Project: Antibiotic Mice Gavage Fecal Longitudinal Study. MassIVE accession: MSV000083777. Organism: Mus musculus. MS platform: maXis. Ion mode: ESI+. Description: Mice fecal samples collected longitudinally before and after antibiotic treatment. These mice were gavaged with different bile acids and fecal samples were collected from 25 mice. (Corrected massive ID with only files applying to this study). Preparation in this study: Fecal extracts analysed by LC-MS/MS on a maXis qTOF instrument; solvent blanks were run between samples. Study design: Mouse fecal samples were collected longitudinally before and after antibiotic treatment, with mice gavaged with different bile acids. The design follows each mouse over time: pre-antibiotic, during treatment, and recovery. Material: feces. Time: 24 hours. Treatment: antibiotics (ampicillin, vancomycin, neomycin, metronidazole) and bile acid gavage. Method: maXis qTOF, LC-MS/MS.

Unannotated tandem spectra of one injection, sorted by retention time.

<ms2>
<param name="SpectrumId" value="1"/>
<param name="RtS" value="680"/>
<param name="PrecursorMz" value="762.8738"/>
<mz>117.0925 157.1230 175.1332 186.1234 206.1401 215.1463 233.1755 244.1642 247.8313 248.1643 267.1786 273.1870 302.2012 305.8733 325.2188 380.2442 389.2486 409.2680 438.2896 438.7852 447.2924 467.3099 467.8142 496.3254 505.3304 525.3445 679.4622 737.5090</mz>
<intensity>54.93 37.99 41.92 83.45 42.19 100.00 38.13 77.73 64.06 75.83 65.53 53.08 32.30 48.71 35.55 63.23 30.52 64.06 62.26 30.25 73.29 42.07 32.30 43.70 56.05 56.15 41.11 33.91</intensity>
</ms2>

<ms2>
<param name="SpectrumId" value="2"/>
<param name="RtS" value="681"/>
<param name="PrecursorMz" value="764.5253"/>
<mz>157.1207 175.1319 186.1252 215.1438 244.1662 247.8311 248.1651 267.1786 273.1880 302.2061 351.2219 380.2502 409.2695 409.7641 438.2904 438.7931 447.2941 467.3070 467.8108 496.3351 525.3527 525.8530 554.3759 554.8697 621.4182 679.4663 737.5066 764.5275</mz>
<intensity>14.70 6.71 13.54 9.72 13.16 7.28 6.60 8.72 16.55 8.52 6.87 9.34 10.85 6.52 16.39 10.18 8.75 13.94 7.09 14.32 10.85 9.06 7.36 6.92 9.33 7.68 10.87 100.00</intensity>
</ms2>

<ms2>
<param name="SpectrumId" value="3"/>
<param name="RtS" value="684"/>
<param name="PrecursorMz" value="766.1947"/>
<mz>117.0932 157.1025 157.1233 175.1326 186.1274 215.1466 233.1743 244.1658 247.8311 267.1798 273.1887 302.2072 313.1995 380.2487 389.2531 409.2760 409.7609 438.2910 438.7888 467.3123 467.8161 496.3291 525.3463 525.8516 679.4546 737.5005 764.1984 764.5250</mz>
<intensity>5.30 6.68 6.77 8.54 18.09 6.35 9.01 5.58 12.04 5.25 7.40 7.79 5.60 9.59 9.78 9.85 6.81 13.33 9.50 13.18 6.46 13.49 5.67 6.70 5.41 6.44 86.82 100.00</intensity>
</ms2>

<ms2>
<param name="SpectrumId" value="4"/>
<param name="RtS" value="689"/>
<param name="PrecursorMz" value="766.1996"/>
<mz>117.0927 157.1220 186.1247 215.1478 244.1640 247.8282 273.1829 313.1932 325.2198 380.2431 389.2531 409.2639 409.7693 410.2695 438.2902 447.2898 467.3066 496.3319 496.8328 525.3590 525.8505 554.8725 563.3834 583.3928 639.4971 640.4869 764.1901 764.5283</mz>
<intensity>4.73 4.31 4.73 9.24 8.69 7.08 6.41 4.94 4.96 4.61 4.50 6.98 6.24 4.42 5.95 6.47 7.77 6.96 4.61 6.07 8.19 6.64 4.21 4.65 6.24 4.61 69.48 100.00</intensity>
</ms2>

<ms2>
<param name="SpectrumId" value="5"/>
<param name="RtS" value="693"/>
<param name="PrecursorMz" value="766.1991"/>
<mz>157.1227 175.1289 177.1209 186.1240 233.1669 244.1664 247.8310 267.1759 409.2687 438.2844 438.7882 447.2947 467.3085 496.3288 496.8364 505.3375 554.8625 621.4066 639.4994 640.5007 641.4941 737.5063 764.1898 764.4130 764.5273</mz>
<intensity>4.10 7.43 4.04 8.34 5.01 6.93 8.46 5.53 6.24 5.70 7.81 7.45 6.18 4.77 6.03 5.00 4.02 6.51 23.52 12.48 4.04 7.71 78.71 5.73 100.00</intensity>
</ms2>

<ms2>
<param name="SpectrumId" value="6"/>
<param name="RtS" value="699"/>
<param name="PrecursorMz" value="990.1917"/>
<mz>175.1305 206.8983 226.9405 258.9309 291.0494 302.1934 326.3807 327.3821 369.1592 427.9760 461.0565 563.4879 614.5012 639.4909</mz>
<intensity>8.38 9.65 6.14 9.84 7.41 6.63 100.00 11.79 6.24 5.55 5.75 5.55 5.55 12.18</intensity>
</ms2>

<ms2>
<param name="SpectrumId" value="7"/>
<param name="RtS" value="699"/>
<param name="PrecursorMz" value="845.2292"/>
<mz>117.0952 158.9676 226.9508 228.9505 352.8940 639.4880</mz>
<intensity>5.26 32.28 100.00 6.35 5.44 15.77</intensity>
</ms2>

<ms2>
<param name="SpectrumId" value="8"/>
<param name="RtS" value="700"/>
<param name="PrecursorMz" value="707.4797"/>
<mz>173.0999 325.2077 359.2579 513.0382 608.3955 639.4303 639.4982 640.4995 641.4712 641.5147 663.4626</mz>
<intensity>4.76 4.28 11.42 4.97 4.70 11.63 100.00 47.09 5.96 8.76 6.30</intensity>
</ms2>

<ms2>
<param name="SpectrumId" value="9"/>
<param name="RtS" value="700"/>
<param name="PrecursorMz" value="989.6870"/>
<mz>117.0944 157.1208 175.1291 234.8994 258.9408 326.3783 327.3757 328.3812 375.0544 639.5005 685.4525 737.5169 987.2139 989.6877</mz>
<intensity>7.09 4.24 11.84 6.87 4.97 100.00 26.54 4.24 4.17 7.68 7.24 5.26 4.17 4.82</intensity>
</ms2>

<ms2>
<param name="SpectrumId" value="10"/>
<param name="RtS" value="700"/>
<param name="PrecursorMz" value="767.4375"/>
<mz>101.0700 359.2478 448.2937 496.8346 639.4937 640.4969 641.5002 764.1885 764.5223 764.5971 764.8549 765.1975 765.8679</mz>
<intensity>8.13 4.00 4.17 8.39 100.00 53.22 16.53 26.86 36.62 4.86 31.20 23.33 11.10</intensity>
</ms2>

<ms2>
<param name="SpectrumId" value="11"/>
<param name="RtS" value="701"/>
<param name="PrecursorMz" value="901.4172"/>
<mz>216.9221 218.9164 284.9111 306.2246 639.4971 803.3762</mz>
<intensity>100.00 24.79 16.20 5.10 14.23 6.45</intensity>
</ms2>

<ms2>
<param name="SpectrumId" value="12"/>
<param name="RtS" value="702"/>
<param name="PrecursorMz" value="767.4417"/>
<mz>101.0696 117.0852 639.4274 639.4919 640.4968 641.5116 764.1993 764.5327 764.8584 765.1645 765.2075 765.5273 765.8643</mz>
<intensity>16.26 5.17 7.24 100.00 43.65 14.39 28.17 31.01 23.41 9.32 14.32 7.96 7.18</intensity>
</ms2>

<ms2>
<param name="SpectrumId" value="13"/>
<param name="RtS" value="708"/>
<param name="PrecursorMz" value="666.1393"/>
<mz>117.0925 157.1061 157.1210 175.1303 186.1246 206.1397 215.1470 228.8187 233.1732 244.1677 247.8310 267.1812 351.2228 380.2416 387.2310 389.2543 409.2673 409.7684 438.2844 447.2966 505.3429 551.3318 554.3729 563.3731 607.3795 608.4012 621.4227 663.4512</mz>
<intensity>60.40 46.95 37.99 51.86 100.00 33.11 65.53 37.99 71.48 32.30 31.74 23.07 43.70 25.10 30.13 91.31 57.96 36.50 74.90 76.81 24.96 27.27 24.01 35.42 34.20 23.74 54.54 25.78</intensity>
</ms2>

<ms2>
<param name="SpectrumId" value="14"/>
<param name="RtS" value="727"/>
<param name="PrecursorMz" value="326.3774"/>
<mz>184.2065 186.2220 187.2251 326.3800</mz>
<intensity>9.23 84.67 10.51 100.00</intensity>
</ms2>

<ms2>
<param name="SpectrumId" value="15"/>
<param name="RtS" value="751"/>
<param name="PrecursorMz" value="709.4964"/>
<mz>90.9804 135.0033 157.1204 176.0599 305.2410 359.2582 359.3948 440.3930 528.1483 641.4428 641.5145 642.5165 643.5324</mz>
<intensity>4.41 4.88 4.54 8.40 4.54 4.14 5.56 4.47 4.00 20.89 100.00 29.15 4.54</intensity>
</ms2>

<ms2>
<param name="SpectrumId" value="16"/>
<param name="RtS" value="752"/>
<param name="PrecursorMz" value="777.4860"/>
<mz>99.0818 145.1163 156.9836 157.1179 158.9618 175.1313 193.1407 336.9285 342.2307 362.2814 389.2447 390.2576 429.2777 447.2666 449.2880 621.3592 641.5082 642.5127 643.5206 644.3841</mz>
<intensity>7.77 6.96 5.71 5.09 20.53 6.16 5.89 6.52 6.79 7.86 10.71 8.39 7.32 6.43 5.89 5.09 100.00 55.37 6.34 5.18</intensity>
</ms2>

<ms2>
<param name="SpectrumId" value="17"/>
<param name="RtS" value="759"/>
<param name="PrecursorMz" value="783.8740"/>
<mz>117.0921 157.1222 175.1318 186.1234 215.1436 233.1791 244.1662 267.1781 273.1866 302.2074 306.2038 331.2297 380.2466 409.2671 409.7685 438.2924 447.2907 467.3116 467.8049 496.3290 496.8267 505.3314 525.3556 583.3976 679.4612 737.5160 738.5054 783.8798</mz>
<intensity>12.55 18.52 19.17 16.00 17.60 12.11 15.78 20.46 20.51 13.93 13.20 13.32 16.39 22.75 11.85 21.58 17.69 17.74 18.42 18.16 11.63 15.70 16.39 11.59 19.73 14.40 11.24 100.00</intensity>
</ms2>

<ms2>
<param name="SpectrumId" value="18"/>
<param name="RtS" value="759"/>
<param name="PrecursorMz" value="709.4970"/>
<mz>163.0019 197.1193 305.2381 326.3899 339.3008 361.2862 363.1880 417.2598 456.1469 641.5115 642.5108 643.5102 670.4465</mz>
<intensity>6.11 5.92 6.38 6.11 6.29 5.36 7.59 6.57 5.64 100.00 50.24 17.21 6.66</intensity>
</ms2>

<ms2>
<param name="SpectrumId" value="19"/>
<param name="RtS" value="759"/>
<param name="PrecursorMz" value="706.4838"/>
<mz>117.0932 181.0957 186.1233 226.9589 233.1796 273.1964 311.7160 324.9960 371.2364 389.2516 390.2538 400.2354 409.2498 410.2772 411.2675 447.2900 506.3325 524.8389 561.3409 563.3726 564.4011 634.4788 641.3959 641.5110 642.5178</mz>
<intensity>24.76 6.04 5.60 6.12 5.08 7.79 7.96 4.99 8.05 11.37 5.77 5.51 5.08 5.08 4.99 9.45 5.86 5.86 5.86 6.21 4.99 5.86 5.51 100.00 24.84</intensity>
</ms2>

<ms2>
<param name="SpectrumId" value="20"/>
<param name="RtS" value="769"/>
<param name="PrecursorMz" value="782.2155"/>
<mz>115.0770 157.1245 175.1342 186.1219 215.1432 233.1761 244.1673 247.8257 267.1817 273.1846 286.8658 302.2087 325.2170 389.2493 409.2682 409.7722 438.2838 438.7813 447.2856 467.3014 467.8036 496.3248 496.8199 505.3334 525.3389 621.4136 679.4634 737.4965</mz>
<intensity>46.73 57.96 52.69 100.00 59.08 47.02 50.59 75.00 45.87 55.52 54.98 41.19 39.48 61.91 73.88 45.87 82.37 50.59 46.58 49.85 50.73 71.58 44.46 39.62 42.04 47.73 46.17 61.67</intensity>
</ms2>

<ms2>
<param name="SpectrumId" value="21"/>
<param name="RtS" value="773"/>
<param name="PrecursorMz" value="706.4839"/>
<mz>117.0933 157.1037 157.1246 175.1331 186.1235 215.1455 233.1743 244.1668 247.8312 267.1792 273.1939 313.2006 371.2460 380.2472 380.7594 389.2539 409.2718 409.7714 438.2888 438.7922 447.2919 467.3109 496.3300 505.3348 525.3604 621.4188 679.4639 706.4905</mz>
<intensity>10.91 10.46 19.84 16.32 14.92 12.32 15.16 12.01 11.19 12.96 10.06 8.28 9.02 10.12 7.95 14.79 14.73 7.15 20.85 9.66 13.35 12.90 11.34 10.85 9.30 7.86 21.89 100.00</intensity>
</ms2>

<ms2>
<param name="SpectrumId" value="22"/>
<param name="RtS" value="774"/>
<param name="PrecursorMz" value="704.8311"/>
<mz>157.1045 157.1251 175.1331 186.1231 215.1429 226.9499 233.1750 244.1633 247.8299 273.1830 291.2165 351.2195 362.9235 380.2455 389.2528 409.2619 409.7680 438.2896 438.7909 445.2626 447.2928 467.3055 503.3060 505.3376 525.3594 563.3731 621.4174 679.4621</mz>
<intensity>33.33 78.71 64.65 100.00 49.46 29.66 22.90 47.83 25.61 53.12 25.88 28.05 28.86 32.52 43.63 51.07 25.46 64.89 25.76 23.57 59.33 39.70 22.63 30.62 30.22 59.91 37.52 46.61</intensity>
</ms2>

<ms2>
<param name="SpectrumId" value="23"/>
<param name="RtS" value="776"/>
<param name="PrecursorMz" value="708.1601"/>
<mz>157.1019 175.1326 186.1225 215.1456 226.9463 233.1672 244.1669 247.8288 248.1684 273.1926 331.2048 342.2206 380.2427 389.2454 409.2585 438.7936 447.2902 496.3318 505.3134 505.3370 525.8414 563.3740 621.4182 622.4113 679.4595 680.4614 706.1467 706.4876</mz>
<intensity>10.40 14.51 21.58 37.57 10.97 10.97 18.90 26.12 15.50 15.71 15.15 9.41 9.34 20.95 23.63 12.10 21.23 16.27 10.69 12.67 10.97 14.29 10.55 11.32 18.33 12.60 72.02 100.00</intensity>
</ms2>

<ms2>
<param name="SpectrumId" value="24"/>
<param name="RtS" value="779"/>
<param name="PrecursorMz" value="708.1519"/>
<mz>117.0914 186.1265 206.1411 215.1414 215.1645 226.9526 233.1723 244.1678 247.8233 273.1896 302.2161 313.2042 380.2587 380.7621 389.2602 409.2739 438.2938 438.7909 447.2988 467.3100 496.3332 505.3351 563.3783 621.4204 622.4259 679.4717 706.1541 706.4900</mz>
<intensity>23.22 10.83 8.86 9.42 6.88 8.48 7.40 15.16 7.54 9.42 9.38 7.49 11.54 6.88 7.40 8.62 9.09 13.38 10.55 10.97 7.21 9.52 12.43 12.82 6.36 8.10 90.58 100.00</intensity>
</ms2>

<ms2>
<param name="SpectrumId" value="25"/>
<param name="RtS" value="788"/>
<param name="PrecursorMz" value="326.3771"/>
<mz>184.2042 186.2202 187.2247 326.3755</mz>
<intensity>12.82 93.95 12.30 100.00</intensity>
</ms2>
